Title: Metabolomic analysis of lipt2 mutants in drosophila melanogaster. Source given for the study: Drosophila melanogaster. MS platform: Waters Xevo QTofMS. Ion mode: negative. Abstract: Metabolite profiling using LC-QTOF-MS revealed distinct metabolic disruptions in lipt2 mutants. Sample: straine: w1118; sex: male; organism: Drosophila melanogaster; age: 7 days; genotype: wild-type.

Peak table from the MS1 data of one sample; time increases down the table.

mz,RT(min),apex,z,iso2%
104.958,1.47,2.0e0,-,-
192.967,1.48,5.1e0,-,-
124.009,1.49,8.1e0,-,-
156.103,1.49,7.1e0,-,-
253.996,1.49,6.5e0,-,-
94.926,1.49,5.1e0,-,-
60.019,1.50,9.7e0,-,-
475.046,1.50,3.0e0,-,-
89.025,1.51,8.1e0,-,-
215.041,1.51,4.1e0,-,-
323.077,1.54,1.1e1,-,-
78.961,1.57,3.0e1,-,-
101.027,1.57,3.0e0,-,-
175.992,1.57,3.0e0,-,-
70.947,1.58,2.0e1,-,-
157.994,1.58,1.5e1,-,-
254.968,1.58,6.1e0,-,-
72.945,1.61,1.3e1,-,-
108.901,1.61,1.2e1,-,-
112.983,1.62,1.1e1,-,-
102.959,1.62,4.8e0,-,-
87.013,1.62,3.0e0,-,-
240.970,1.66,2.1e1,-,-
92.930,1.68,9.1e0,-,-
188.974,1.69,6.1e0,-,-
132.948,1.70,2.4e1,-,-
100.938,1.70,4.1e0,-,-
112.987,1.71,1.2e1,-,-
202.989,1.72,2.0e1,-,-
108.904,1.72,1.8e1,-,-
121.035,1.72,4.1e0,-,-
117.928,1.72,4.1e0,-,-
154.999,1.72,3.0e0,-,-
70.946,1.74,1.7e1,-,-
110.899,1.74,8.6e0,-,-
142.018,1.74,8.5e0,-,-
312.946,1.74,2.0e0,-,-
170.832,1.75,1.1e1,-,-
168.843,1.75,7.6e0,-,-
116.975,1.76,1.1e1,-,-
114.050,1.76,3.0e0,-,-
156.106,1.77,6.1e0,-,-
94.926,1.77,5.1e0,-,-
116.924,1.78,1.2e1,-,-
72.944,1.79,1.8e1,-,-
116.930,1.79,1.7e1,-,-
172.834,1.79,1.3e1,-,-
119.036,1.79,1.2e1,-,-
108.901,1.79,1.0e1,-,-
240.965,1.79,9.3e0,-,-
102.961,1.79,7.1e0,-,-
89.024,1.79,6.1e0,-,-
136.888,1.79,5.6e0,-,-
278.042,1.82,4.1e0,-,-
174.826,1.83,4.1e0,-,-
538.044,1.85,6.1e0,-,-
327.974,1.85,2.0e0,-,-
315.084,1.86,2.8e1,-,-
369.009,1.86,2.7e1,-,-
168.026,1.86,1.6e1,-,-
70.948,1.88,1.8e1,-,-
114.053,1.88,6.1e0,-,-
142.024,1.88,5.3e0,-,-
518.063,1.89,1.0e1,-,-
226.998,1.89,6.1e0,-,-
332.053,1.90,1.5e1,-,-
266.005,1.90,1.3e1,-,-
240.969,1.90,1.1e1,-,-
334.071,1.90,9.1e0,-,-
136.894,1.90,6.1e0,-,-
353.036,1.91,1.4e1,-,-
134.892,1.91,1.2e1,-,-
230.007,1.91,8.8e0,-,-
369.014,1.92,2.4e1,1,-
60.019,1.92,6.1e0,-,-
228.055,1.93,1.8e1,-,-
172.831,1.93,6.1e0,-,-
89.025,1.93,5.1e0,-,-
87.016,1.93,5.1e0,-,-
184.002,1.95,1.8e1,-,-
114.058,1.95,7.8e0,-,-
151.024,1.95,7.1e0,-,-
554.027,1.95,7.0e0,-,-
74.946,1.95,6.1e0,-,-
181.072,1.96,1.2e1,-,-
390.993,1.96,8.1e0,-,-
315.083,1.97,2.2e1,-,-
148.565,1.97,5.1e0,-,-
170.837,1.97,5.1e0,-,-
611.980,1.97,3.0e0,-,-
74.941,1.97,3.0e0,-,-
132.945,1.99,1.2e1,-,-
204.005,1.99,1.2e1,-,-
230.003,1.99,1.0e1,-,-
226.994,1.99,9.1e0,-,-
244.020,2.00,2.1e1,-,-
369.008,2.04,2.7e1,-,-
173.011,2.04,4.1e0,-,-
219.982,2.05,2.4e1,-,-
128.957,2.05,8.1e0,-,-
114.058,2.05,6.1e0,-,-
279.048,2.05,3.0e0,-,-
157.994,2.06,1.7e1,-,-
119.037,2.06,1.1e1,-,-
241.965,2.06,5.1e0,-,-
218.005,2.08,4.1e0,-,-
192.953,2.10,7.1e0,-,-
99.009,2.10,5.1e0,-,-
156.105,2.10,5.1e0,-,-
124.008,2.10,4.1e0,-,-
158.987,2.11,2.1e1,-,-
132.947,2.12,2.3e1,-,-
240.967,2.12,1.2e1,-,-
133.035,2.12,7.1e0,-,-
102.958,2.12,6.1e0,-,-
193.031,2.12,4.1e0,-,-
87.012,2.12,3.0e0,-,-
158.992,2.13,2.2e1,-,-
142.024,2.13,6.7e0,-,-
100.931,2.13,2.0e0,-,-
128.959,2.14,1.6e1,-,-
120.929,2.14,5.1e0,-,-
174.114,2.14,3.0e0,-,-
102.958,2.17,6.1e0,-,-
243.059,2.18,9.1e0,-,-
202.096,2.18,7.1e0,-,-
195.823,2.18,4.1e0,-,-
158.989,2.20,2.6e1,-,-
110.900,2.20,1.3e1,-,-
119.034,2.21,2.4e1,-,-
202.985,2.21,1.9e1,-,-
116.932,2.21,1.6e1,-,-
160.941,2.21,6.1e0,-,-
120.924,2.22,7.1e0,-,-
89.026,2.22,3.0e0,-,-
128.962,2.24,1.7e1,-,-
108.904,2.25,1.9e1,-,-
195.053,2.25,1.7e1,-,-
242.965,2.25,6.0e0,-,-
116.928,2.26,1.8e1,-,-
116.973,2.27,1.4e1,-,-
170.828,2.27,9.1e0,-,-
91.005,2.27,4.1e0,-,-
282.067,2.28,1.7e1,-,-
218.005,2.28,4.1e0,-,-
72.946,2.29,1.8e1,-,-
157.991,2.29,1.6e1,-,-
134.944,2.29,1.0e1,-,-
60.016,2.29,5.1e0,-,-
87.013,2.29,5.1e0,-,-
181.073,2.31,1.0e1,-,-
336.959,2.32,4.1e0,-,-
72.944,2.34,1.7e1,-,-
172.834,2.34,5.1e0,-,-
168.845,2.34,4.1e0,-,-
240.968,2.35,1.3e1,-,-
191.019,2.35,5.1e0,-,-
110.900,2.38,1.2e1,-,-
72.997,2.39,3.0e0,-,-
94.029,2.40,9.1e0,-,-
87.006,2.40,7.8e0,-,-
92.923,2.40,4.1e0,-,-
128.956,2.41,1.4e1,-,-
142.022,2.41,9.4e0,-,-
99.013,2.41,7.1e0,-,-
146.046,2.42,7.1e0,-,-
94.922,2.42,3.0e0,-,-
129.016,2.43,1.0e1,-,-
196.051,2.45,2.4e1,-,-
71.013,2.45,5.1e0,-,-
197.054,2.47,9.4e0,-,-
172.837,2.47,3.0e0,-,-
114.053,2.48,6.1e0,-,-
144.977,2.48,6.1e0,-,-
60.020,2.48,4.1e0,-,-
202.988,2.51,1.8e1,-,-
132.949,2.51,1.7e1,-,-
134.944,2.52,7.1e0,-,-
266.970,2.52,5.1e0,-,-
168.035,2.53,2.0e0,-,-
113.023,2.54,4.1e0,-,-
158.992,2.55,2.1e1,-,-
119.035,2.55,1.7e1,-,-
112.985,2.55,1.5e1,-,-
149.043,2.55,6.1e0,-,-
188.965,2.56,4.1e0,-,-
181.070,2.58,1.2e1,-,-
144.972,2.58,6.1e0,-,-
240.972,2.60,1.2e1,-,-
83.012,2.63,3.0e0,-,-
180.932,2.64,1.9e1,-,-
116.927,2.64,1.8e1,-,-
72.994,2.64,1.2e1,-,-
137.895,2.66,1.6e1,-,-
135.029,2.66,1.4e1,-,-
101.027,2.66,1.0e1,-,-
98.581,2.66,5.1e0,-,-
288.996,2.66,3.0e0,-,-
111.009,2.67,1.7e1,-,-
165.037,2.67,1.1e1,-,-
